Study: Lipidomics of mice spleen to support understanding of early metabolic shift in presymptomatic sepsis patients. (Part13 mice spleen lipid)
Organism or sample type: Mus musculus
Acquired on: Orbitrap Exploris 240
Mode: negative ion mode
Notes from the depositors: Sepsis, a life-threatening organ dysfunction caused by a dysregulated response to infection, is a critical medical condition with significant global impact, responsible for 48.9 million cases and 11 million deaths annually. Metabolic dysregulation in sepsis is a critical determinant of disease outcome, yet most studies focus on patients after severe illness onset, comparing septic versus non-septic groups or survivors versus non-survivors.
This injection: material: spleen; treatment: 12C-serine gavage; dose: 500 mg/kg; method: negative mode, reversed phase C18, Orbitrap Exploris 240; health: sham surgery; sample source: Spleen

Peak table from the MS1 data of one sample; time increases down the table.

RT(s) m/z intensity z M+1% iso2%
332 832.513 4.0e5 1 47 23
332 925.505 2.7e5 1 55 21
332 1055.462 1.2e5 1 35 -
332 223.839 1.1e5 - - -
332 789.144 1.9e5 1 79 67
332 987.476 1.5e5 1 57 -
332 902.114 1.1e5 1 76 -
333 888.061 8.1e5 1 81 62
333 779.115 7.1e5 1 71 88
333 806.135 6.0e5 1 81 59
333 798.529 3.7e5 1 45 12
333 203.087 2.2e5 - - -
333 892.082 1.6e5 1 75 99
333 876.038 1.5e5 1 69 -
333 901.038 1.4e5 1 58 57
333 834.036 1.3e5 - - -
333 835.033 1.2e5 1 61 31
333 928.014 1.2e5 1 86 104
333 815.138 1.1e5 1 73 67
334 833.035 1.2e5 - - -
334 891.008 1.0e5 1 40 62
334 831.113 1.3e5 - - -
340 1020.017 2.0e5 1 70 62
340 897.152 2.2e5 - - -
341 219.845 7.8e5 - - -
341 1028.049 5.1e5 1 78 106
341 1009.130 5.1e5 1 73 60
341 1007.148 4.5e5 1 79 -
341 956.152 2.3e5 1 90 77
341 1038.077 2.3e5 1 82 76
341 261.892 2.2e5 - - -
341 1018.020 1.6e5 1 85 -
341 929.132 1.5e5 1 84 100
341 1013.491 1.2e5 1 53 -
342 875.563 4.3e5 - - -
342 951.521 1.8e5 1 57 -
342 255.822 2.3e5 - - -
343 221.842 5.1e5 - - -
343 833.518 3.2e5 1 51 16
344 760.491 3.5e5 1 45 18
344 494.106 1.6e5 - - -
344 504.135 1.3e5 - - -
344 297.869 1.2e5 - - -
344 743.139 4.8e5 1 75 53
344 857.131 3.1e5 1 73 -
344 821.533 2.5e5 1 56 16
344 299.002 2.4e5 - - -
344 789.144 1.9e5 - - -
344 790.144 1.7e5 1 69 40
344 263.889 1.5e5 - - -
344 804.478 1.2e5 1 35 -
344 860.110 1.2e5 - - -
344 876.566 1.2e5 - - -
344 779.115 1.1e5 1 64 85
344 868.003 1.0e5 1 83 -
345 874.559 7.7e5 - - -
345 210.950 5.4e5 - - -
345 829.115 5.1e5 1 80 58
345 848.039 3.7e5 1 64 86
345 841.009 2.4e5 - - -
345 797.533 2.2e5 - - -
345 502.138 2.0e5 - - -
345 252.997 1.0e5 - - -
346 774.528 5.9e5 1 49 12
346 863.162 2.7e5 1 75 74
346 810.507 2.6e5 1 55 -
346 870.001 1.3e5 - - -
346 204.974 1.2e5 - - -
346 892.531 1.1e5 - - -
346 979.130 1.0e5 1 84 -
346 937.998 1.0e5 1 88 83
346 952.051 1.8e5 1 80 106
346 944.019 1.5e5 1 52 49
346 817.158 1.5e5 - - -
346 818.158 1.4e5 1 79 39
347 838.011 3.7e5 1 59 106
347 842.006 2.0e5 1 45 -
348 235.926 8.6e5 - - -
348 215.868 6.1e5 - - -
348 225.897 6.1e5 - - -
348 239.949 5.7e5 - - -
348 205.840 5.1e5 - - -
348 217.866 4.2e5 - - -
348 221.025 4.0e5 - - -
348 352.853 3.7e5 - - -
348 229.920 3.2e5 - - -
348 231.917 2.4e5 - - -
348 231.932 2.0e5 - - -
348 205.988 2.0e5 - - -
348 241.946 2.0e5 - - -
348 227.894 1.7e5 - - -
348 303.939 1.7e5 - - -
348 858.069 1.6e5 - - -
348 219.892 1.4e5 - - -
348 313.968 1.4e5 - - -
348 420.841 1.2e5 1 39 -
348 482.811 1.2e5 - - -
348 212.911 1.1e5 - - -
348 283.856 9.9e4 - - -
349 341.049 2.8e5 - - -
349 933.128 1.5e5 1 65 59
349 929.132 2.6e5 1 88 -
350 803.105 5.8e5 1 79 68
350 956.151 3.3e5 1 80 67
351 1007.148 5.7e5 1 84 -
351 1020.018 5.2e5 1 76 56
351 1018.020 3.8e5 1 80 -
351 1038.077 3.4e5 1 89 69
351 931.130 3.0e5 1 64 -
351 733.549 2.3e5 1 41 15
352 770.013 3.0e5 1 50 45
352 768.015 2.2e5 1 53 -
353 778.044 7.5e5 1 66 103
353 788.073 4.4e5 1 60 80
353 808.513 4.0e5 1 53 -
354 859.533 3.8e5 1 59 14
354 900.575 1.1e5 1 61 -
357 909.549 2.2e5 1 64 -
357 758.497 4.2e5 1 51 18
357 939.161 1.7e5 1 72 63
357 891.012 1.6e5 - - -
357 873.159 1.4e5 - - -
357 769.501 1.3e5 1 51 -
357 905.113 1.2e5 1 67 43
358 831.113 2.0e5 1 65 83
358 873.564 2.0e5 - - -
358 866.008 1.5e5 1 73 -
358 905.979 1.3e5 1 74 84
359 888.061 5.7e5 1 76 66
359 802.122 1.7e5 - - -
359 892.087 1.7e5 1 76 95
359 893.007 1.7e5 1 75 50
359 815.139 1.5e5 1 54 -
359 928.016 1.2e5 1 90 101
359 868.531 1.9e5 1 61 -
359 876.039 1.5e5 1 74 -
359 892.010 1.4e5 - - -
359 903.980 1.1e5 1 65 -
360 207.837 5.0e5 - - -
360 221.889 1.3e5 - - -
361 209.834 1.7e5 - - -
363 229.874 1.5e5 - - -
363 256.955 4.8e5 - - -
363 953.121 1.9e5 1 67 55
363 207.976 1.2e5 - - -
364 493.242 2.6e5 1 31 -
364 893.553 1.0e5 - - -
365 854.042 8.2e5 1 63 -
365 864.070 7.8e5 1 78 92
365 817.151 2.5e5 1 72 68
365 846.010 2.2e5 1 55 55
365 844.013 1.7e5 1 61 -
365 879.124 1.6e5 - - -
365 883.533 1.5e5 - - -
365 346.018 1.2e5 - - -
365 746.169 8.6e5 1 73 51
365 828.562 2.9e5 1 48 -
365 980.517 2.6e5 1 48 -
365 874.099 2.4e5 1 71 53
365 878.125 1.5e5 - - -
366 719.149 6.5e5 1 66 91
366 918.547 4.3e5 1 52 -
366 854.494 1.5e5 - - -
367 593.122 6.3e5 1 54 33
367 824.548 5.4e5 1 51 -
367 525.079 1.7e5 - - -
367 962.068 8.7e5 - - -
367 1018.085 5.8e5 - - -
367 683.171 2.7e5 - - -
367 784.512 2.4e5 - - -
367 981.132 2.4e5 - - -
367 964.108 2.1e5 - - -
367 684.172 2.1e5 - - -
367 1048.506 1.7e5 - - -
367 1021.080 1.6e5 - - -
368 201.071 2.2e5 - - -
368 922.178 1.8e5 - - -
368 736.492 6.8e5 1 45 -
368 1016.085 5.1e5 - - -
368 989.209 3.8e5 1 58 -
368 965.109 2.7e5 - - -
368 1036.088 2.4e5 - - -
368 1027.115 2.4e5 1 84 -
368 820.512 2.2e5 - - -
368 227.495 2.0e5 - - -
368 1044.120 1.6e5 - - -
368 576.863 1.4e5 - - -
369 203.074 3.4e5 - - -
369 998.161 2.8e5 1 89 -
369 983.078 2.1e5 - - -
369 955.077 1.9e5 - - -
369 1035.090 1.2e5 - - -
370 946.203 6.2e5 - - -
370 992.189 3.2e5 - - -
370 1020.082 2.9e5 - - -
370 922.106 2.5e5 - - -
370 932.133 2.5e5 - - -
370 508.876 2.3e5 - - -
370 961.134 1.6e5 - - -
370 1007.148 1.3e5 - - -
370 243.053 1.0e5 - - -
370 893.155 7.7e5 1 78 73
370 945.202 6.2e5 - - -
370 940.160 5.5e5 1 62 30
370 939.159 4.2e5 - - -
370 923.104 3.2e5 1 64 43
370 991.192 3.1e5 - - -
370 859.533 2.7e5 - - -
370 931.134 2.4e5 - - -
370 989.107 2.3e5 - - -
370 911.194 2.2e5 1 86 102
370 973.098 2.2e5 - - -
370 803.104 2.0e5 - - -
370 805.103 1.6e5 - - -
370 1016.158 1.6e5 1 90 -
370 960.136 1.5e5 - - -
371 997.160 4.4e5 - - -
371 902.215 2.8e5 - - -
371 919.183 2.6e5 1 76 87
371 876.576 1.9e5 - - -
371 804.105 1.8e5 - - -
371 1000.158 1.6e5 - - -
371 857.205 1.5e5 - - -
371 991.106 1.5e5 - - -
371 956.122 1.3e5 - - -
371 964.060 1.3e5 - - -
372 979.076 4.3e5 1 82 105
372 1017.085 4.1e5 - - -
372 921.105 3.0e5 - - -
372 1026.114 2.7e5 - - -
372 745.502 2.3e5 1 74 -
372 608.245 1.9e5 - - -
372 923.177 1.6e5 - - -
372 1019.085 4.1e5 - - -
372 993.186 1.8e5 - - -
372 1008.152 1.0e5 - - -
373 1015.165 2.0e5 1 78 -
373 1060.130 1.2e5 - - -
373 1034.091 1.1e5 - - -
374 994.048 7.3e5 1 71 70
374 992.049 4.9e5 1 76 -
374 963.068 4.2e5 - - -
374 954.077 2.6e5 - - -
374 1003.084 1.1e5 - - -
374 823.549 8.6e5 - - -
376 769.148 2.5e5 1 55 -
376 788.073 1.3e5 - - -
377 824.060 2.6e5 1 46 -
377 768.188 1.5e5 1 73 -
377 778.045 1.4e5 - - -
377 780.042 1.2e5 - - -
377 790.071 1.1e5 - - -
378 755.175 4.1e5 - - -
378 742.155 2.7e5 - - -
378 844.014 1.8e5 - - -
378 747.517 1.3e5 - - -
378 775.141 1.2e5 - - -
378 832.119 1.1e5 - - -
378 771.147 4.1e5 1 66 96
378 871.533 3.4e5 - - -
378 807.042 2.5e5 - - -
378 743.155 2.2e5 1 66 -
378 833.119 1.9e5 - - -
378 846.012 1.8e5 - - -
378 753.541 1.7e5 - - -
378 771.518 1.6e5 - - -
378 766.096 1.3e5 - - -
379 611.133 7.9e5 1 55 40
379 756.175 3.7e5 1 60 -
379 816.070 3.6e5 1 57 -
379 831.043 3.1e5 1 75 105
379 806.042 2.8e5 - - -
379 868.048 2.6e5 1 68 90
379 773.068 2.4e5 1 52 75
379 841.072 2.3e5 1 65 67
379 834.117 2.2e5 1 50 -
379 813.193 2.1e5 1 64 38
379 1367.350 1.9e5 1 121 105
379 843.150 1.8e5 1 63 -
379 776.066 1.5e5 - - -
379 809.983 1.2e5 - - -
379 767.095 1.1e5 - - -
379 848.009 1.1e5 - - -
379 842.146 1.1e5 - - -
380 570.846 1.7e5 - - -
380 639.127 1.5e5 - - -
380 878.077 1.4e5 1 73 -
380 850.121 1.4e5 - - -
380 856.131 1.3e5 - - -
380 886.053 1.3e5 2 88 -
380 640.129 1.1e5 - - -
380 868.132 1.0e5 - - -
380 853.133 2.1e5 1 63 80
380 843.540 1.9e5 - - -
380 872.537 1.6e5 - - -
380 857.058 1.4e5 - - -
380 321.904 1.4e5 - - -
380 882.153 1.3e5 - - -
380 1024.505 1.1e5 - - -
380 1020.020 1.1e5 - - -
381 933.125 5.6e5 1 87 73
381 727.107 5.2e5 1 67 -
381 942.022 2.9e5 1 76 -
381 816.531 1.0e5 - - -
381 888.051 1.0e5 - - -
382 952.050 8.0e5 1 75 81
382 893.155 4.3e5 1 82 68
382 894.547 3.6e5 1 38 -
382 812.544 2.4e5 1 42 -
382 1029.049 1.9e5 1 96 63
382 885.550 1.8e5 - - -
382 880.154 1.8e5 - - -
382 1028.049 1.6e5 - - -
382 956.517 1.6e5 - - -
382 1007.149 1.4e5 1 85 -
382 929.133 1.0e5 - - -
382 944.020 3.5e5 1 70 51
382 964.076 2.0e5 1 55 -
382 931.146 1.8e5 1 74 -
382 1009.133 1.5e5 1 95 83
382 207.976 1.1e5 - - -
383 299.002 2.2e5 - - -
383 229.874 1.3e5 - - -
384 712.492 2.1e5 1 40 -
384 504.135 1.2e5 - - -
384 239.949 1.1e5 - - -
384 494.106 1.1e5 - - -
384 207.837 4.7e5 - - -
384 205.840 4.6e5 - - -
384 784.513 1.8e5 1 48 50
384 502.138 1.6e5 - - -
384 263.889 1.4e5 - - -
384 303.939 1.3e5 - - -
384 225.897 1.2e5 - - -
385 215.868 3.2e5 - - -
385 209.834 1.6e5 - - -
385 219.892 1.2e5 - - -
385 221.889 1.1e5 - - -
386 229.920 1.6e5 - - -
386 261.892 1.9e5 - - -
387 255.822 2.1e5 - - -
387 257.819 2.0e5 - - -
387 221.842 4.5e5 - - -
387 217.866 2.2e5 - - -
387 231.917 1.3e5 - - -
388 341.049 2.6e5 - - -
388 204.974 1.3e5 - - -
390 870.558 4.5e5 1 33 -
390 775.541 2.3e5 - - -
391 841.071 5.7e5 1 83 75
391 844.146 2.9e5 - - -
391 807.042 2.5e5 - - -
391 864.163 2.5e5 - - -
391 835.047 1.4e5 - - -
391 365.884 1.8e5 - - -
392 203.074 5.3e5 - - -
392 833.120 4.9e5 - - -
392 201.071 2.9e5 - - -
392 227.496 2.6e5 - - -
393 842.147 5.5e5 - - -
393 831.043 5.2e5 1 75 -
393 806.041 4.5e5 - - -
393 1420.260 3.1e5 1 115 -
393 868.048 6.9e5 1 74 -
393 826.100 6.6e5 1 72 -
393 878.076 6.1e5 1 80 75
393 834.116 5.9e5 1 47 52
393 1422.261 5.7e5 - - -
393 754.177 4.9e5 - - -
393 771.146 4.8e5 1 77 101
393 766.094 4.8e5 - - -
393 876.575 4.6e5 1 66 -
393 829.045 2.7e5 - - -
393 850.122 2.7e5 - - -
394 522.083 7.3e5 1 54 -
394 661.110 6.4e5 1 59 -
394 843.147 5.8e5 - - -
394 871.045 5.2e5 1 55 -
394 751.159 4.7e5 1 68 -
394 768.188 2.7e5 - - -
394 612.133 2.4e5 - - -
395 800.544 3.7e5 - - -
395 567.088 3.1e5 - - -
395 849.123 3.9e5 - - -
395 643.125 3.8e5 - - -
396 611.132 4.4e5 - - -
396 553.232 4.2e5 - - -
396 1007.148 2.6e5 - - -
397 590.197 5.3e5 - - -
397 555.231 4.0e5 - - -
397 508.876 2.4e5 - - -
397 544.194 4.9e5 - - -
397 592.194 4.7e5 - - -
397 803.104 4.6e5 1 78 -
397 878.215 3.0e5 1 83 43
397 953.122 1.9e5 - - -
397 228.846 1.5e5 - - -
397 209.834 1.4e5 - - -
398 215.868 6.4e5 - - -
398 205.840 3.7e5 - - -
